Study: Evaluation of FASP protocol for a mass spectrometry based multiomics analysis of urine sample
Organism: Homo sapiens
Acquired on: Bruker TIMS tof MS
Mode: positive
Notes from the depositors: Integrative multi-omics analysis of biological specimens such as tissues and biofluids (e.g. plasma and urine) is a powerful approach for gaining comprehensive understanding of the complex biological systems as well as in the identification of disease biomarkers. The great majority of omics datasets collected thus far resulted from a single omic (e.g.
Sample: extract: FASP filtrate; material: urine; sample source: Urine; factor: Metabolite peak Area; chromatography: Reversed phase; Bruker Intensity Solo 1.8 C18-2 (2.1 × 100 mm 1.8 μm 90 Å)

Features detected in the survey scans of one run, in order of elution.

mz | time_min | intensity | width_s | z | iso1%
489.094 | 6.68 | 2.1e3 | 6 | - | -
372.181 | 6.69 | 8.0e3 | 6 | 1 | 19
138.064 | 6.69 | 4.7e3 | 6 | - | -
355.155 | 6.69 | 4.2e3 | 6 | - | -
303.137 | 6.69 | 2.4e3 | 5 | - | -
281.153 | 6.69 | 1.8e3 | 3 | - | -
377.138 | 6.69 | 9.7e3 | 7 | 1 | 18
297.176 | 6.69 | 4.9e3 | 6 | 1 | 19
234.055 | 6.69 | 4.4e3 | 5 | - | -
227.135 | 6.69 | 3.6e3 | 12 | - | -
269.157 | 6.69 | 3.1e3 | 4 | - | -
72.080 | 6.69 | 3.0e3 | 12 | - | -
251.082 | 6.69 | 2.8e3 | 5 | - | -
344.111 | 6.69 | 2.1e3 | 4 | - | -
212.088 | 6.69 | 2.1e3 | 7 | - | -
293.112 | 6.69 | 1.9e3 | 7 | - | -
356.096 | 6.69 | 1.7e3 | 7 | - | -
539.275 | 6.70 | 1.8e3 | 4 | - | -
223.094 | 6.71 | 3.3e3 | 8 | - | -
463.125 | 6.71 | 2.8e3 | 7 | 1 | 35
391.095 | 6.71 | 2.5e3 | 6 | 1 | 32
441.144 | 6.72 | 9.1e3 | 7 | 1 | 25
327.082 | 6.72 | 8.8e3 | 5 | - | -
466.222 | 6.72 | 4.6e3 | 3 | 1 | 27
209.042 | 6.72 | 3.0e3 | 8 | - | -
311.136 | 6.72 | 3.0e3 | 5 | - | -
382.108 | 6.72 | 2.2e3 | 8 | - | -
538.154 | 6.72 | 1.8e3 | 6 | - | -
177.052 | 6.73 | 8.4e3 | 7 | 1 | 13
326.192 | 6.73 | 6.0e3 | 6 | - | -
369.076 | 6.73 | 5.3e3 | 7 | 1 | 26
239.136 | 6.73 | 4.8e3 | 6 | - | -
445.139 | 6.73 | 4.0e3 | 7 | - | -
320.117 | 6.73 | 3.3e3 | 10 | - | -
193.047 | 6.73 | 3.0e3 | 6 | - | -
281.096 | 6.73 | 2.5e3 | 6 | 1 | 31
423.134 | 6.74 | 6.2e3 | 7 | - | -
487.164 | 6.74 | 4.6e3 | 5 | - | -
185.126 | 6.74 | 3.2e3 | 7 | - | -
427.129 | 6.74 | 2.5e3 | 7 | 1 | 42
439.212 | 6.74 | 2.3e3 | 5 | - | -
225.071 | 6.74 | 2.3e3 | 7 | - | -
210.081 | 6.74 | 2.0e3 | 6 | - | -
361.108 | 6.74 | 2.0e3 | 7 | - | -
231.109 | 6.75 | 3.8e3 | 6 | - | -
342.186 | 6.75 | 3.6e3 | 7 | 1 | 31
223.141 | 6.75 | 3.2e3 | 5 | - | -
383.091 | 6.75 | 3.0e3 | 8 | - | -
260.055 | 6.75 | 2.9e3 | 5 | - | -
346.218 | 6.75 | 2.8e3 | 6 | 1 | 27
389.212 | 6.75 | 2.0e3 | 5 | - | -
431.215 | 6.76 | 2.5e3 | 5 | - | -
360.124 | 6.76 | 1.7e3 | 6 | - | -
318.223 | 6.77 | 8.7e3 | 9 | 1 | 27
301.171 | 6.77 | 3.0e3 | 6 | - | -
367.098 | 6.77 | 1.9e3 | 8 | - | -
326.155 | 6.77 | 1.8e3 | 5 | - | -
407.089 | 6.78 | 9.6e3 | 7 | 1 | 19
184.058 | 6.78 | 4.6e3 | 8 | - | -
385.107 | 6.78 | 4.5e3 | 7 | 1 | 23
258.166 | 6.78 | 4.5e3 | 5 | - | -
175.146 | 6.78 | 3.3e3 | 6 | 1 | 14
149.058 | 6.78 | 2.7e3 | 7 | - | -
232.114 | 6.78 | 2.2e3 | 9 | - | -
468.198 | 6.78 | 2.2e3 | 5 | 1 | 36
207.024 | 6.78 | 2.2e3 | 5 | - | -
225.059 | 6.78 | 1.8e3 | 6 | - | -
234.073 | 6.78 | 1.7e3 | 9 | - | -
278.138 | 6.79 | 7.2e3 | 4 | - | -
185.078 | 6.79 | 5.5e3 | 6 | - | -
192.063 | 6.79 | 5.1e3 | 7 | - | -
243.109 | 6.79 | 4.4e3 | 4 | 1 | 21
277.115 | 6.79 | 4.3e3 | 6 | 1 | 17
402.228 | 6.79 | 2.8e3 | 6 | 1 | 44
317.145 | 6.79 | 2.6e3 | 5 | - | -
206.040 | 6.79 | 2.4e3 | 7 | - | -
259.105 | 6.80 | 5.4e3 | 6 | 1 | 23
261.112 | 6.80 | 4.1e3 | 4 | - | -
294.044 | 6.80 | 3.6e3 | 5 | - | -
387.196 | 6.80 | 3.6e3 | 5 | - | -
289.034 | 6.80 | 3.5e3 | 5 | - | -
109.027 | 6.80 | 2.9e3 | 7 | - | -
385.201 | 6.80 | 2.3e3 | 5 | - | -
392.174 | 6.80 | 2.1e3 | 6 | - | -
306.043 | 6.81 | 5.5e3 | 5 | 1 | 29
269.110 | 6.81 | 3.0e3 | 7 | - | -
179.068 | 6.81 | 1.9e3 | 9 | - | -
315.151 | 6.81 | 1.9e3 | 6 | - | -
407.183 | 6.81 | 1.8e3 | 5 | - | -
317.116 | 6.82 | 2.6e3 | 6 | - | -
193.156 | 6.82 | 2.1e3 | 7 | - | -
207.109 | 6.82 | 2.0e3 | 6 | - | -
430.220 | 6.82 | 1.8e3 | 6 | - | -
183.062 | 6.82 | 1.8e3 | 6 | - | -
560.987 | 6.82 | 1.7e3 | 4 | 3 | 94
146.058 | 6.83 | 8.4e3 | 6 | 1 | 17
252.083 | 6.83 | 4.2e3 | 8 | - | -
354.077 | 6.83 | 3.9e3 | 6 | - | -
328.098 | 6.83 | 3.6e3 | 7 | - | -
152.069 | 6.83 | 3.6e3 | 5 | - | -
351.066 | 6.83 | 1.9e3 | 6 | - | -
291.090 | 6.83 | 1.7e3 | 6 | - | -
394.239 | 6.84 | 9.1e3 | 4 | 1 | 19
285.081 | 6.84 | 5.8e3 | 4 | 1 | 19
203.079 | 6.84 | 4.3e3 | 5 | - | -
215.172 | 6.84 | 3.2e3 | 7 | - | -
351.063 | 6.84 | 2.0e3 | 5 | - | -
153.052 | 6.84 | 1.9e3 | 3 | - | -
229.101 | 6.84 | 1.8e3 | 7 | - | -
245.089 | 6.85 | 7.5e3 | 5 | 1 | 16
157.074 | 6.85 | 5.3e3 | 5 | 1 | 13
221.089 | 6.85 | 4.5e3 | 5 | 1 | 12
195.062 | 6.85 | 4.0e3 | 4 | - | -
217.095 | 6.85 | 3.6e3 | 4 | - | -
302.145 | 6.85 | 3.4e3 | 16 | 1 | 30
175.084 | 6.85 | 3.2e3 | 4 | - | -
346.192 | 6.85 | 2.3e3 | 6 | 1 | 36
360.186 | 6.85 | 2.0e3 | 6 | - | -
393.074 | 6.85 | 2.0e3 | 4 | - | -
244.094 | 6.86 | 8.0e3 | 5 | - | -
269.145 | 6.86 | 2.0e3 | 4 | - | -
378.164 | 6.86 | 2.0e3 | 6 | - | -
401.136 | 6.86 | 1.9e3 | 11 | - | -
201.110 | 6.86 | 1.8e3 | 5 | - | -
210.108 | 6.86 | 1.8e3 | 5 | - | -
637.324 | 6.87 | 6.0e3 | 4 | 1 | 40
223.141 | 6.88 | 4.0e3 | 5 | 1 | 20
470.214 | 6.88 | 2.6e3 | 5 | 1 | 40
229.061 | 6.88 | 2.5e3 | 7 | - | -
416.207 | 6.89 | 4.7e3 | 6 | 1 | 29
421.162 | 6.89 | 3.3e3 | 6 | - | -
324.176 | 6.89 | 2.9e3 | 5 | - | -
428.204 | 6.89 | 2.8e3 | 5 | - | -
399.180 | 6.89 | 2.0e3 | 6 | - | -
446.214 | 6.90 | 2.0e3 | 4 | - | -
734.321 | 6.90 | 1.9e3 | 4 | 1 | 46
100.074 | 6.91 | 2.7e3 | 7 | - | -
221.096 | 6.91 | 2.1e3 | 7 | - | -
433.231 | 6.92 | 4.5e3 | 4 | 1 | 25
553.181 | 6.92 | 3.0e3 | 9 | - | -
416.142 | 6.92 | 2.3e3 | 7 | 2 | 44
530.225 | 6.93 | 3.9e3 | 7 | 1 | 22
322.127 | 6.93 | 2.1e3 | 8 | - | -
847.246 | 6.93 | 1.9e3 | 8 | - | -
92.056 | 6.94 | 2.9e3 | 8 | - | -
65.038 | 6.94 | 1.7e3 | 7 | - | -
46.065 | 6.95 | 5.3e3 | 12 | - | -
232.187 | 6.95 | 5.2e3 | 4 | 1 | 20
567.169 | 6.95 | 4.7e3 | 9 | - | -
60.080 | 6.95 | 3.6e3 | 10 | - | -
831.275 | 6.95 | 3.5e3 | 8 | 1 | 56
304.208 | 6.95 | 3.3e3 | 4 | 1 | 20
284.088 | 6.95 | 2.4e3 | 10 | - | -
72.080 | 6.95 | 2.0e3 | 11 | - | -
85.027 | 6.95 | 1.9e3 | 9 | - | -
329.210 | 6.95 | 1.8e3 | 14 | - | -
214.177 | 6.95 | 1.7e3 | 5 | - | -
303.070 | 6.96 | 9.6e3 | 10 | 1 | 17
202.083 | 6.96 | 5.1e3 | 7 | - | -
846.240 | 6.96 | 2.0e3 | 8 | - | -
130.370 | 6.97 | 8.9e3 | 7 | - | -
582.133 | 6.97 | 2.8e3 | 10 | - | -
480.180 | 6.97 | 2.2e3 | 6 | 1 | 32
39.022 | 6.97 | 1.9e3 | 12 | - | -
322.161 | 6.98 | 3.7e3 | 5 | - | -
41.038 | 6.98 | 3.7e3 | 9 | - | -
583.139 | 6.98 | 3.1e3 | 9 | 1 | 35
372.244 | 6.98 | 1.8e3 | 4 | - | -
114.065 | 6.99 | 2.5e3 | 9 | - | -
279.167 | 7.00 | 3.3e3 | 4 | 1 | 19
132.100 | 7.00 | 2.0e3 | 8 | - | -
271.124 | 7.00 | 1.7e3 | 5 | - | -
318.223 | 7.01 | 5.4e3 | 4 | 1 | 18
289.135 | 7.01 | 5.2e3 | 7 | - | -
311.117 | 7.01 | 3.8e3 | 4 | - | -
482.117 | 7.01 | 3.6e3 | 4 | 1 | 27
270.070 | 7.01 | 3.5e3 | 11 | 1 | 23
498.088 | 7.01 | 2.5e3 | 5 | 1 | 27
354.186 | 7.01 | 1.9e3 | 4 | - | -
468.129 | 7.01 | 1.9e3 | 6 | - | -
466.139 | 7.01 | 1.7e3 | 5 | 1 | 31
211.105 | 7.01 | 1.7e3 | 13 | - | -
497.082 | 7.02 | 1.7e3 | 4 | - | -
381.106 | 7.03 | 4.1e3 | 6 | - | -
138.089 | 7.03 | 3.9e3 | 6 | - | -
317.166 | 7.03 | 2.8e3 | 5 | - | -
309.177 | 7.03 | 2.1e3 | 5 | - | -
290.138 | 7.03 | 2.1e3 | 5 | - | -
395.151 | 7.03 | 2.1e3 | 3 | - | -
399.255 | 7.03 | 1.8e3 | 5 | - | -
177.161 | 7.03 | 1.7e3 | 4 | - | -
328.207 | 7.04 | 9.2e3 | 9 | - | -
640.278 | 7.04 | 5.2e3 | 4 | 1 | 30
302.192 | 7.04 | 3.3e3 | 5 | - | -
403.191 | 7.04 | 2.8e3 | 4 | - | -
389.212 | 7.04 | 2.4e3 | 4 | - | -
245.092 | 7.04 | 2.2e3 | 6 | - | -
249.073 | 7.04 | 2.1e3 | 5 | - | -
227.080 | 7.04 | 2.1e3 | 5 | - | -
425.103 | 7.04 | 1.9e3 | 5 | - | -
347.158 | 7.04 | 1.8e3 | 3 | - | -
399.123 | 7.05 | 8.6e3 | 5 | 1 | 28
162.053 | 7.05 | 8.3e3 | 5 | 1 | 11
626.262 | 7.05 | 7.2e3 | 4 | 1 | 32
330.114 | 7.05 | 5.9e3 | 6 | 1 | 18
413.037 | 7.05 | 5.6e3 | 6 | 1 | 30
154.084 | 7.05 | 4.6e3 | 5 | - | -
74.014 | 7.05 | 3.9e3 | 6 | - | -
55.017 | 7.05 | 3.4e3 | 6 | - | -
257.125 | 7.05 | 2.9e3 | 5 | - | -
560.144 | 7.05 | 2.9e3 | 6 | 1 | 55
459.155 | 7.05 | 1.9e3 | 5 | - | -
416.149 | 7.06 | 9.5e3 | 5 | 1 | 35
65.001 | 7.06 | 5.8e3 | 7 | - | -
371.139 | 7.06 | 4.5e3 | 8 | 1 | 30
412.030 | 7.06 | 4.4e3 | 6 | - | -
226.105 | 7.06 | 4.3e3 | 6 | 1 | 17
70.064 | 7.06 | 3.5e3 | 6 | - | -
359.119 | 7.06 | 3.3e3 | 5 | - | -
287.156 | 7.06 | 2.1e3 | 13 | - | -
134.058 | 7.06 | 2.0e3 | 6 | - | -
333.145 | 7.06 | 1.8e3 | 3 | - | -
37.007 | 7.06 | 1.8e3 | 4 | - | -
79.988 | 7.06 | 1.7e3 | 6 | - | -
459.274 | 7.07 | 7.1e3 | 5 | 1 | 29
397.065 | 7.07 | 6.9e3 | 6 | 1 | 24
275.102 | 7.07 | 6.4e3 | 7 | 1 | 20
362.080 | 7.07 | 5.8e3 | 5 | 1 | 20
152.068 | 7.07 | 5.5e3 | 8 | - | -
591.086 | 7.07 | 4.2e3 | 5 | 1 | 48
272.089 | 7.07 | 2.0e3 | 8 | - | -
508.160 | 7.07 | 1.7e3 | 4 | - | -
481.255 | 7.07 | 7.5e3 | 5 | 1 | 26
383.077 | 7.07 | 7.4e3 | 6 | 1 | 20
381.075 | 7.07 | 5.7e3 | 5 | - | -
280.118 | 7.07 | 4.9e3 | 10 | - | -
183.063 | 7.07 | 3.2e3 | 5 | - | -
334.171 | 7.07 | 1.8e3 | 10 | - | -
594.094 | 7.07 | 1.7e3 | 6 | - | -
251.136 | 7.09 | 9.1e3 | 9 | 1 | 24
283.111 | 7.09 | 8.0e3 | 4 | - | -
164.068 | 7.09 | 4.5e3 | 6 | - | -
328.182 | 7.09 | 3.9e3 | 6 | 1 | 25
349.135 | 7.09 | 3.9e3 | 6 | 1 | 18
62.059 | 7.09 | 3.0e3 | 9 | - | -
281.096 | 7.09 | 2.2e3 | 4 | - | -
401.136 | 7.09 | 2.1e3 | 8 | - | -
309.138 | 7.09 | 5.5e3 | 5 | 1 | 23
394.203 | 7.09 | 3.2e3 | 5 | 1 | 25
449.157 | 7.09 | 2.3e3 | 6 | 1 | 40
422.141 | 7.09 | 1.8e3 | 4 | - | -
213.109 | 7.10 | 8.5e3 | 4 | 1 | 21
457.108 | 7.10 | 4.9e3 | 5 | - | -
452.151 | 7.10 | 3.3e3 | 7 | - | -
336.152 | 7.10 | 2.6e3 | 4 | - | -
85.027 | 7.10 | 2.5e3 | 4 | - | -
241.102 | 7.10 | 2.4e3 | 5 | - | -
259.096 | 7.10 | 2.3e3 | 6 | - | -
255.130 | 7.10 | 2.1e3 | 8 | - | -
330.132 | 7.10 | 2.0e3 | 5 | - | -
393.074 | 7.10 | 2.0e3 | 6 | - | -
339.099 | 7.10 | 1.9e3 | 9 | - | -
148.110 | 7.10 | 1.8e3 | 6 | - | -
277.114 | 7.12 | 3.3e3 | 7 | - | -
616.217 | 7.12 | 2.2e3 | 7 | 1 | 44
330.177 | 7.12 | 2.0e3 | 4 | - | -
323.064 | 7.12 | 1.8e3 | 8 | - | -
470.214 | 7.12 | 3.9e3 | 5 | 1 | 34
192.099 | 7.12 | 3.1e3 | 6 | - | -
241.086 | 7.12 | 2.6e3 | 6 | - | -
356.093 | 7.12 | 2.4e3 | 8 | - | -
460.233 | 7.13 | 4.8e3 | 5 | 1 | 23
193.083 | 7.13 | 3.6e3 | 8 | - | -
465.188 | 7.13 | 2.9e3 | 6 | - | -
371.092 | 7.13 | 2.7e3 | 5 | 1 | 28
233.125 | 7.13 | 2.6e3 | 6 | - | -
175.121 | 7.14 | 6.4e3 | 6 | 1 | 13
516.202 | 7.14 | 3.6e3 | 6 | 1 | 27
191.115 | 7.14 | 3.5e3 | 6 | - | -
261.121 | 7.14 | 2.7e3 | 5 | - | -
379.206 | 7.15 | 4.9e3 | 5 | 1 | 26
297.141 | 7.15 | 4.3e3 | 10 | 1 | 18
195.062 | 7.15 | 3.9e3 | 6 | - | -
197.125 | 7.15 | 3.8e3 | 5 | - | -
318.177 | 7.15 | 2.6e3 | 5 | - | -
514.257 | 7.15 | 2.1e3 | 4 | - | -
301.081 | 7.16 | 5.5e3 | 6 | - | -
255.077 | 7.16 | 2.6e3 | 6 | - | -
419.197 | 7.16 | 2.3e3 | 6 | - | -
225.120 | 7.16 | 2.3e3 | 11 | - | -
296.181 | 7.16 | 2.3e3 | 3 | - | -
259.071 | 7.16 | 2.1e3 | 6 | - | -
359.127 | 7.16 | 1.7e3 | 6 | - | -
391.095 | 7.17 | 2.6e3 | 7 | 1 | 27
461.295 | 7.17 | 2.3e3 | 5 | 1 | 40
463.172 | 7.17 | 1.7e3 | 8 | - | -
425.172 | 7.18 | 2.5e3 | 9 | 1 | 32
490.279 | 7.18 | 2.0e3 | 6 | 1 | 41
62.014 | 7.18 | 1.8e3 | 7 | - | -
429.167 | 7.18 | 1.8e3 | 10 | - | -
456.216 | 7.18 | 1.7e3 | 5 | - | -
637.325 | 7.19 | 2.3e3 | 4 | 1 | 47
373.144 | 7.20 | 3.9e3 | 7 | 1 | 34
403.191 | 7.20 | 3.5e3 | 7 | - | -
247.097 | 7.20 | 3.1e3 | 6 | - | -
183.063 | 7.20 | 2.9e3 | 7 | - | -
149.058 | 7.20 | 2.2e3 | 6 | - | -
383.092 | 7.20 | 2.1e3 | 7 | - | -
372.233 | 7.20 | 2.1e3 | 6 | - | -
427.188 | 7.20 | 2.0e3 | 6 | - | -
226.151 | 7.20 | 1.7e3 | 6 | - | -
227.161 | 7.21 | 4.8e3 | 6 | 1 | 16
209.150 | 7.21 | 2.8e3 | 7 | - | -
165.052 | 7.21 | 2.5e3 | 8 | - | -
369.113 | 7.21 | 2.4e3 | 7 | - | -
340.207 | 7.21 | 2.2e3 | 4 | - | -
294.166 | 7.21 | 2.1e3 | 5 | - | -
324.104 | 7.21 | 2.1e3 | 13 | - | -
117.032 | 7.21 | 2.0e3 | 7 | - | -
380.176 | 7.22 | 4.6e3 | 7 | 1 | 28
197.115 | 7.22 | 3.1e3 | 5 | - | -
237.072 | 7.22 | 2.3e3 | 9 | - | -
183.099 | 7.22 | 2.3e3 | 7 | - | -
255.166 | 7.22 | 1.8e3 | 6 | - | -
274.065 | 7.23 | 9.4e3 | 7 | 1 | 17
145.026 | 7.23 | 7.2e3 | 7 | 1 | 15
525.281 | 7.23 | 7.1e3 | 5 | 1 | 28
503.299 | 7.23 | 6.1e3 | 5 | 1 | 24
369.077 | 7.23 | 4.2e3 | 7 | - | -
306.169 | 7.23 | 3.6e3 | 5 | - | -
63.022 | 7.23 | 3.2e3 | 9 | - | -
61.006 | 7.23 | 2.9e3 | 7 | - | -
137.058 | 7.23 | 2.4e3 | 9 | - | -
215.100 | 7.23 | 1.9e3 | 6 | - | -
260.182 | 7.24 | 8.1e3 | 4 | 1 | 16
89.037 | 7.24 | 5.0e3 | 7 | - | -
261.129 | 7.24 | 5.0e3 | 3 | - | -
204.061 | 7.24 | 3.7e3 | 8 | - | -
357.113 | 7.24 | 2.4e3 | 7 | - | -
468.144 | 7.25 | 6.1e3 | 6 | - | -
388.228 | 7.25 | 4.9e3 | 5 | 1 | 21
306.131 | 7.25 | 4.8e3 | 7 | - | -
258.120 | 7.25 | 2.7e3 | 9 | - | -
218.118 | 7.27 | 2.6e3 | 4 | - | -
207.099 | 7.27 | 2.5e3 | 6 | - | -
375.247 | 7.27 | 1.7e3 | 20 | - | -
211.141 | 7.28 | 8.3e3 | 6 | - | -
302.138 | 7.28 | 6.9e3 | 4 | 1 | 24
79.053 | 7.28 | 4.7e3 | 9 | - | -
107.048 | 7.28 | 3.8e3 | 7 | - | -
354.223 | 7.28 | 2.1e3 | 4 | - | -
385.155 | 7.28 | 2.0e3 | 9 | - | -
298.161 | 7.29 | 4.5e3 | 3 | 1 | 22
269.133 | 7.29 | 2.9e3 | 8 | - | -
195.110 | 7.29 | 2.7e3 | 6 | - | -
86.095 | 7.29 | 2.5e3 | 13 | - | -
462.137 | 7.29 | 2.5e3 | 5 | - | -
427.117 | 7.29 | 1.8e3 | 8 | - | -
431.091 | 7.30 | 7.2e3 | 7 | - | -
182.079 | 7.30 | 6.2e3 | 7 | 1 | 11
374.248 | 7.30 | 4.3e3 | 5 | - | -
241.094 | 7.30 | 3.8e3 | 7 | - | -
251.182 | 7.30 | 1.8e3 | 9 | - | -
158.058 | 7.31 | 7.7e3 | 7 | 1 | 14
147.074 | 7.31 | 7.2e3 | 9 | - | -
259.104 | 7.31 | 4.7e3 | 7 | 1 | 23
629.225 | 7.31 | 3.0e3 | 6 | 1 | 30
175.084 | 7.31 | 2.6e3 | 7 | - | -
342.080 | 7.31 | 2.1e3 | 8 | - | -
290.137 | 7.31 | 1.9e3 | 4 | - | -
129.064 | 7.32 | 8.8e3 | 8 | - | -
251.088 | 7.32 | 2.0e3 | 19 | - | -
323.069 | 7.32 | 1.9e3 | 8 | - | -
243.131 | 7.33 | 1.7e3 | 5 | - | -
170.043 | 7.34 | 5.6e3 | 7 | - | -
452.143 | 7.34 | 1.8e3 | 6 | 1 | 40
294.140 | 7.34 | 1.7e3 | 6 | - | -
283.122 | 7.35 | 8.4e3 | 5 | 1 | 14
244.115 | 7.35 | 4.6e3 | 6 | - | -
366.150 | 7.35 | 4.1e3 | 4 | 1 | 38
432.095 | 7.35 | 1.9e3 | 7 | - | -
482.193 | 7.35 | 1.7e3 | 6 | - | -
239.086 | 7.36 | 4.3e3 | 7 | 1 | 20
393.135 | 7.36 | 4.0e3 | 6 | 1 | 37
547.325 | 7.36 | 3.7e3 | 5 | 1 | 35
199.142 | 7.36 | 3.1e3 | 5 | - | -
236.089 | 7.36 | 2.5e3 | 9 | - | -
355.097 | 7.36 | 2.0e3 | 15 | - | -
229.116 | 7.36 | 1.9e3 | 5 | - | -
327.155 | 7.37 | 8.4e3 | 6 | - | -
496.175 | 7.37 | 6.8e3 | 6 | 1 | 39
391.095 | 7.37 | 2.9e3 | 7 | - | -
153.137 | 7.37 | 2.1e3 | 7 | - | -
210.108 | 7.37 | 1.9e3 | 7 | - | -
569.307 | 7.38 | 5.4e3 | 5 | 1 | 26
360.208 | 7.38 | 5.1e3 | 5 | 1 | 18
350.082 | 7.38 | 4.5e3 | 8 | 1 | 24
441.133 | 7.38 | 3.5e3 | 6 | 1 | 29
227.135 | 7.38 | 3.3e3 | 6 | - | -
227.161 | 7.38 | 2.9e3 | 6 | - | -
